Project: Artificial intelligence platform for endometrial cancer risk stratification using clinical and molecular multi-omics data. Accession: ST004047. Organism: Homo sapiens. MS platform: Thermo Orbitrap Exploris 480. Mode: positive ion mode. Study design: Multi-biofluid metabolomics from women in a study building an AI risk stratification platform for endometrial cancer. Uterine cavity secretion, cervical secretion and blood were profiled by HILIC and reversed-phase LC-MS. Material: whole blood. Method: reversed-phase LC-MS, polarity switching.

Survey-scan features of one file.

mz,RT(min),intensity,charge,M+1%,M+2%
492.915,0.80,3.0e6,-,-,-
145.050,0.80,2.2e6,-,-,-
432.961,0.80,2.0e6,-,-,-
588.956,0.80,1.6e6,-,-,-
73.084,0.80,1.4e6,-,-,-
471.042,0.80,1.2e6,-,-,-
490.921,0.80,1.2e6,-,-,-
604.931,0.80,1.1e6,-,-,-
398.041,0.80,1.1e6,-,-,-
566.849,0.80,1.1e6,-,-,-
161.041,0.80,1.1e6,-,-,-
704.872,0.80,1.0e6,-,-,-
286.028,0.80,8.9e5,-,-,-
550.998,0.80,8.0e5,-,-,-
508.890,0.80,7.8e5,-,-,-
241.000,0.80,7.3e5,-,-,-
461.970,0.80,6.8e5,-,-,-
583.058,0.80,6.3e5,-,-,-
517.966,0.80,6.1e5,-,-,-
608.958,0.80,5.6e5,-,-,-
620.907,0.80,5.4e5,-,-,-
618.910,0.80,4.3e5,-,-,-
247.017,0.81,6.3e6,-,-,-
262.991,0.81,2.4e6,-,-,-
189.007,0.81,2.0e6,-,-,-
259.011,0.81,1.6e6,-,-,-
217.068,0.81,1.5e6,-,-,-
198.085,0.81,1.3e6,-,-,-
390.978,0.81,1.1e6,-,-,-
148.004,0.81,9.1e5,-,-,-
512.917,0.81,8.6e5,-,-,-
501.989,0.81,8.3e5,-,-,-
465.026,0.81,8.0e5,-,-,-
338.921,0.81,7.5e5,-,-,-
192.061,0.81,7.2e5,-,-,-
546.972,0.81,6.4e5,-,-,-
930.892,0.81,5.9e5,-,-,-
700.969,0.81,5.5e5,-,-,-
472.930,0.81,5.4e5,-,-,-
245.100,0.81,4.5e5,-,-,-
494.044,0.81,4.3e5,-,-,-
154.084,0.82,6.1e6,-,-,-
169.058,0.82,3.7e6,-,-,-
242.019,0.82,3.4e6,-,-,-
400.093,0.82,3.1e6,-,-,-
172.040,0.82,2.7e6,-,-,-
203.139,0.82,2.6e6,-,-,-
102.128,0.82,2.6e6,-,-,-
70.065,0.82,2.3e6,-,-,-
434.956,0.82,2.2e6,-,-,-
250.956,0.82,2.2e6,-,-,-
174.050,0.82,1.6e6,-,-,-
318.095,0.82,1.2e6,-,-,-
116.986,0.82,1.1e6,-,-,-
90.055,0.82,1.1e6,-,-,-
170.092,0.82,1.0e6,-,-,-
362.012,0.82,1.0e6,-,-,-
170.079,0.82,9.5e5,-,-,-
189.073,0.82,8.6e5,-,-,-
77.013,0.82,6.4e5,-,-,-
263.014,0.82,6.1e5,-,-,-
74.060,0.82,4.8e5,-,-,-
549.078,0.82,4.3e5,-,-,-
267.059,0.83,6.2e6,1,11,-
169.036,0.83,6.1e6,-,-,-
156.077,0.83,5.7e6,-,-,-
213.000,0.83,5.4e6,-,-,-
133.032,0.83,5.1e6,-,-,-
98.975,0.83,4.5e6,-,-,-
84.081,0.83,4.4e6,-,-,-
783.027,0.83,4.3e6,1,20,-
194.022,0.83,4.1e6,-,-,-
234.982,0.83,4.1e6,-,-,-
181.010,0.83,4.1e6,-,-,-
123.044,0.83,3.6e6,-,-,-
248.150,0.83,3.6e6,-,-,-
302.121,0.83,3.4e6,-,-,-
178.059,0.83,3.2e6,-,-,-
288.080,0.83,3.2e6,-,-,-
370.052,0.83,3.1e6,-,-,-
241.155,0.83,3.1e6,-,-,-
130.050,0.83,3.1e6,-,-,-
286.932,0.83,3.0e6,-,-,-
270.959,0.83,2.9e6,-,-,-
200.041,0.83,2.7e6,-,-,-
231.084,0.83,2.6e6,-,-,-
571.037,0.83,2.5e6,-,-,-
587.009,0.83,2.5e6,-,-,-
340.987,0.83,2.5e6,-,-,-
152.068,0.83,2.5e6,-,-,-
307.044,0.83,2.4e6,-,-,-
215.016,0.83,2.4e6,-,-,-
608.991,0.83,2.0e6,-,-,-
291.070,0.83,2.0e6,-,-,-
593.019,0.83,1.9e6,-,-,-
173.079,0.83,1.9e6,-,-,-
147.076,0.83,1.7e6,-,-,-
650.976,0.83,1.7e6,-,-,-
666.950,0.83,1.5e6,-,-,-
549.054,0.83,1.5e6,-,-,-
792.990,0.83,1.5e6,-,-,-
84.045,0.83,1.5e6,-,-,-
144.102,0.83,1.5e6,-,-,-
282.120,0.83,1.4e6,-,-,-
303.032,0.83,1.4e6,-,-,-
236.999,0.83,1.3e6,-,-,-
142.948,0.83,1.2e6,-,-,-
283.033,0.83,1.2e6,-,-,-
393.019,0.83,1.1e6,-,-,-
203.035,0.83,1.0e6,-,-,-
392.034,0.83,1.0e6,-,-,-
346.995,0.83,9.5e5,-,-,-
272.956,0.83,9.4e5,-,-,-
171.063,0.83,9.3e5,-,-,-
209.996,0.83,9.0e5,-,-,-
644.965,0.83,8.4e5,-,-,-
80.050,0.83,8.4e5,-,-,-
102.091,0.83,8.4e5,-,-,-
355.070,0.83,5.5e5,-,-,-
682.924,0.83,5.2e5,-,-,-
739.063,0.85,5.3e6,1,29,-
755.035,0.85,5.2e6,-,-,-
717.080,0.85,5.0e6,1,17,-
761.044,0.85,4.7e6,1,25,-
695.098,0.85,4.5e6,1,20,-
331.054,0.85,4.5e6,-,-,-
673.117,0.85,3.9e6,-,-,-
777.017,0.85,3.8e6,-,-,-
733.054,0.85,3.7e6,1,25,-
799.000,0.85,3.1e6,1,28,-
140.002,0.85,2.1e6,-,-,-
711.072,0.85,2.1e6,-,-,-
771.009,0.85,1.8e6,-,-,-
689.089,0.85,1.6e6,-,-,-
110.071,0.85,1.3e6,-,-,-
432.977,0.85,1.1e6,-,-,-
185.032,0.85,1.1e6,-,-,-
103.039,0.85,1.1e6,-,-,-
377.015,0.85,1.1e6,-,-,-
479.003,0.85,1.0e6,-,-,-
749.026,0.85,9.5e5,-,-,-
214.059,0.85,8.7e5,-,-,-
369.010,0.85,7.7e5,-,-,-
158.012,0.85,7.2e5,-,-,-
534.103,0.85,7.0e5,-,-,-
522.968,0.85,6.8e5,-,-,-
568.031,0.85,5.9e5,-,-,-
538.943,0.85,5.1e5,-,-,-
434.974,0.85,5.1e5,-,-,-
704.912,0.85,5.1e5,-,-,-
727.043,0.85,5.1e5,-,-,-
544.948,0.85,5.0e5,-,-,-
653.944,0.85,5.0e5,-,-,-
762.869,0.85,4.1e5,-,-,-
438.985,0.86,4.4e6,1,12,-
261.033,0.86,3.9e6,-,-,-
412.975,0.86,3.0e6,-,-,-
417.003,0.86,2.5e6,-,-,-
184.980,0.86,1.9e6,-,-,-
814.974,0.86,1.8e6,-,-,-
162.998,0.86,1.6e6,-,-,-
318.991,0.86,1.4e6,-,-,-
471.059,0.86,1.3e6,-,-,-
456.956,0.86,1.2e6,-,-,-
637.971,0.86,1.2e6,-,-,-
470.933,0.86,1.2e6,-,-,-
334.965,0.86,1.1e6,-,-,-
856.958,0.86,1.1e6,-,-,-
90.526,0.86,8.6e5,-,-,-
840.985,0.86,8.5e5,-,-,-
316.137,0.86,8.5e5,-,-,-
626.978,0.86,8.3e5,1,47,-
872.933,0.86,8.0e5,-,-,-
416.067,0.86,7.8e5,-,-,-
611.007,0.86,6.8e5,-,-,-
629.983,0.86,6.4e5,-,-,-
808.963,0.86,6.1e5,-,-,-
168.063,0.86,5.6e5,-,-,-
621.996,0.86,4.7e5,-,-,-
645.959,0.86,4.5e5,-,-,-
79.520,0.86,4.5e5,-,-,-
414.972,0.86,4.3e5,-,-,-
79.018,0.87,5.6e6,-,-,-
373.046,0.87,4.4e6,-,-,-
164.993,0.87,3.8e6,-,-,-
343.035,0.87,3.5e6,-,-,-
493.041,0.87,2.3e6,-,-,-
390.992,0.87,2.2e6,-,-,-
70.013,0.87,2.1e6,-,-,-
389.020,0.87,1.5e6,-,-,-
88.023,0.87,1.4e6,-,-,-
387.061,0.87,1.4e6,-,-,-
914.918,0.87,7.2e5,-,-,-
618.992,0.87,6.5e5,-,-,-
420.981,0.87,6.2e5,-,-,-
180.895,0.87,5.5e5,-,-,-
858.957,0.87,4.7e5,-,-,-
667.952,0.87,4.2e5,-,-,-
313.025,0.88,1.7e6,-,-,-
530.997,0.88,1.7e6,-,-,-
182.058,0.88,1.3e6,-,-,-
376.022,0.88,1.3e6,-,-,-
164.921,0.88,7.9e5,-,-,-
97.991,0.88,5.8e5,-,-,-
590.952,0.88,5.1e5,-,-,-
700.959,0.88,4.9e5,-,-,-
161.019,0.89,2.9e6,-,-,-
515.022,0.89,2.6e6,1,17,-
274.965,0.89,2.0e6,-,-,-
572.981,0.89,1.3e6,-,-,-
176.993,0.89,1.1e6,-,-,-
190.045,0.89,8.6e5,-,-,-
355.034,0.89,8.4e5,-,-,-
627.036,0.89,7.8e5,-,-,-
292.936,0.89,7.1e5,-,-,-
643.008,0.89,6.4e5,-,-,-
306.913,0.89,5.9e5,-,-,-
176.008,0.89,5.4e5,-,-,-
684.992,0.89,4.7e5,-,-,-
325.025,0.89,4.4e5,-,-,-
184.095,0.90,4.9e6,1,8,-
290.939,0.90,2.0e6,-,-,-
566.959,0.90,5.1e5,-,-,-
574.978,0.90,4.5e5,-,-,-
386.979,0.90,4.1e5,-,-,-
163.034,0.91,3.5e6,-,-,-
226.105,0.91,1.5e6,-,-,-
327.040,0.91,9.1e5,-,-,-
357.051,0.91,7.1e5,-,-,-
654.982,0.91,5.5e5,-,-,-
338.119,0.91,5.5e5,-,-,-
344.994,0.92,3.8e6,-,-,-
276.962,0.92,6.8e5,-,-,-
242.079,0.92,6.7e5,-,-,-
176.041,0.92,6.6e5,-,-,-
468.981,0.92,4.7e5,-,-,-
244.954,0.93,3.6e6,-,-,-
356.067,0.93,1.1e6,-,-,-
597.025,0.93,1.1e6,-,-,-
217.006,0.93,9.7e5,-,-,-
167.032,0.93,9.6e5,-,-,-
360.968,0.93,8.3e5,-,-,-
140.995,0.93,6.3e5,-,-,-
232.980,0.93,5.4e5,-,-,-
326.056,0.94,9.7e5,-,-,-
520.974,0.94,7.3e5,-,-,-
722.950,0.94,6.2e5,-,-,-
640.946,0.94,6.0e5,-,-,-
372.041,0.94,5.9e5,-,-,-
624.971,0.94,5.5e5,-,-,-
808.962,0.94,4.3e5,-,-,-
542.969,0.95,9.2e5,-,-,-
591.003,0.95,8.7e5,-,-,-
536.948,0.95,7.5e5,-,-,-
558.944,0.95,6.7e5,-,-,-
602.977,0.95,5.8e5,-,-,-
268.915,0.95,5.3e5,-,-,-
186.912,0.95,4.8e5,-,-,-
193.998,0.95,4.3e5,-,-,-
560.942,0.95,4.2e5,-,-,-
246.951,0.97,1.2e6,-,-,-
575.029,0.97,1.0e6,-,-,-
262.926,0.97,1.0e6,-,-,-
612.998,0.97,7.3e5,-,-,-
260.928,0.98,2.3e6,-,-,-
342.030,0.98,5.7e5,-,-,-
283.014,0.99,5.3e5,-,-,-
710.971,0.99,4.4e5,-,-,-
486.014,1.00,4.7e5,-,-,-
752.953,1.00,4.6e5,-,-,-
158.030,1.01,4.5e5,-,-,-
516.959,1.02,1.1e6,-,-,-
706.975,1.02,4.7e5,-,-,-
370.083,1.03,2.1e6,-,-,-
506.937,1.03,1.0e6,-,-,-
804.953,1.03,5.1e5,-,-,-
670.945,1.07,7.1e5,-,-,-
189.991,1.07,5.3e5,-,-,-
618.951,1.07,5.1e5,-,-,-
864.962,1.07,4.4e5,-,-,-
694.988,1.09,1.8e6,-,-,-
576.967,1.09,1.6e6,1,19,-
642.996,1.09,1.6e6,-,-,-
649.017,1.09,1.5e6,1,24,-
386.056,1.09,1.4e6,-,-,-
627.021,1.09,1.4e6,-,-,-
709.024,1.09,9.5e5,-,-,-
740.974,1.09,8.1e5,-,-,-
807.003,1.09,7.9e5,-,-,-
522.911,1.09,7.4e5,-,-,-
843.026,1.09,6.7e5,-,-,-
792.970,1.09,6.5e5,-,-,-
673.006,1.09,6.1e5,-,-,-
761.022,1.09,6.0e5,-,-,-
654.972,1.09,5.2e5,-,-,-
684.981,1.09,5.1e5,-,-,-
688.979,1.09,4.8e5,-,-,-
844.970,1.09,4.7e5,-,-,-
440.908,1.09,4.7e5,-,-,-
941.008,1.09,4.5e5,-,-,-
613.988,1.09,4.5e5,-,-,-
534.087,1.09,4.5e5,-,-,-
71.029,1.10,5.4e6,-,-,-
560.993,1.10,3.4e6,1,16,-
545.018,1.10,3.3e6,1,14,-
597.009,1.10,2.6e6,-,-,-
463.015,1.10,2.4e6,-,-,-
746.994,1.10,1.8e6,1,28,-
286.970,1.10,1.8e6,-,-,-
679.014,1.10,1.6e6,1,27,-
658.970,1.10,1.1e6,-,-,-
828.997,1.10,1.1e6,-,-,-
680.965,1.10,1.0e6,-,-,-
813.023,1.10,8.8e5,-,-,-
408.960,1.10,8.5e5,-,-,-
424.934,1.10,8.2e5,-,-,-
220.941,1.10,8.2e5,-,-,-
762.968,1.10,8.2e5,-,-,-
859.000,1.10,7.4e5,-,-,-
889.008,1.10,7.0e5,-,-,-
874.976,1.10,6.8e5,-,-,-
616.092,1.10,6.8e5,-,-,-
791.029,1.10,6.5e5,-,-,-
292.876,1.10,6.4e5,-,-,-
592.941,1.10,6.3e5,-,-,-
822.977,1.10,6.3e5,-,-,-
419.985,1.10,6.1e5,-,-,-
588.941,1.10,5.9e5,-,-,-
782.958,1.10,5.1e5,-,-,-
778.943,1.10,5.0e5,-,-,-
572.967,1.10,4.8e5,-,-,-
390.969,1.10,4.7e5,-,-,-
895.028,1.10,4.3e5,-,-,-
818.066,1.10,4.1e5,-,-,-
79.018,1.11,5.3e6,-,-,-
546.955,1.11,3.4e6,1,14,17
485.011,1.11,3.2e6,-,-,-
582.988,1.11,1.8e6,-,-,-
494.964,1.11,1.1e6,-,-,-
276.902,1.11,1.1e6,-,-,-
710.962,1.11,1.1e6,-,-,-
562.929,1.11,1.0e6,-,-,-
725.000,1.11,1.0e6,-,-,-
490.963,1.11,9.6e5,-,-,-
598.962,1.11,8.7e5,-,-,-
644.933,1.11,5.7e5,-,-,-
278.900,1.11,5.1e5,-,-,-
926.976,1.11,4.7e5,-,-,-
698.095,1.11,4.4e5,-,-,-
562.037,1.11,4.1e5,-,-,-
530.981,1.12,6.2e6,1,15,10
612.983,1.12,2.8e6,-,-,-
330.957,1.12,2.2e6,-,-,-
664.991,1.12,1.4e6,-,-,-
731.020,1.12,1.1e6,-,-,-
480.926,1.12,8.8e5,-,-,-
355.083,1.12,7.1e5,-,-,-
668.085,1.12,7.0e5,-,-,-
374.994,1.12,6.5e5,-,-,-
536.026,1.12,6.0e5,-,-,-
332.001,1.12,4.8e5,-,-,-
714.070,1.12,4.3e5,-,-,-
720.090,1.12,4.3e5,-,-,-
450.930,1.12,4.3e5,-,-,-
402.031,1.12,4.3e5,-,-,-
788.978,1.12,4.2e5,-,-,-
300.946,1.13,6.0e6,1,8,18
120.966,1.13,4.8e6,-,-,-
218.943,1.13,4.3e6,-,-,-
366.975,1.13,3.8e6,-,-,-
500.985,1.13,2.8e6,-,-,-
478.989,1.13,2.2e6,-,-,-
567.014,1.13,2.2e6,1,20,-
382.949,1.13,1.7e6,-,-,-
586.081,1.13,1.6e6,-,-,-
504.078,1.13,1.5e6,-,-,-
119.019,1.13,1.5e6,-,-,-
316.920,1.13,1.4e6,-,-,-
628.958,1.13,1.3e6,-,-,-
618.029,1.13,8.5e5,-,-,-
736.064,1.13,5.6e5,-,-,-
632.066,1.13,5.6e5,-,-,-
398.923,1.13,5.5e5,-,-,-
654.062,1.13,4.6e5,-,-,-
223.025,1.13,4.5e5,-,-,-
356.046,1.14,5.6e6,-,-,-
464.952,1.14,3.2e6,1,12,18
351.001,1.14,2.8e6,-,-,-
520.052,1.14,1.3e6,-,-,-
154.084,1.14,1.1e6,-,-,-
422.075,1.14,7.7e5,-,-,-
274.043,1.14,7.2e5,-,-,-
193.035,1.14,5.4e5,-,-,-
550.063,1.14,5.3e5,-,-,-
234.917,1.14,4.9e5,-,-,-
750.089,1.14,4.6e5,-,-,-
749.024,1.14,4.1e5,-,-,-
372.020,1.16,1.5e6,-,-,-
556.084,1.16,8.8e5,-,-,-
438.049,1.16,5.7e5,-,-,-
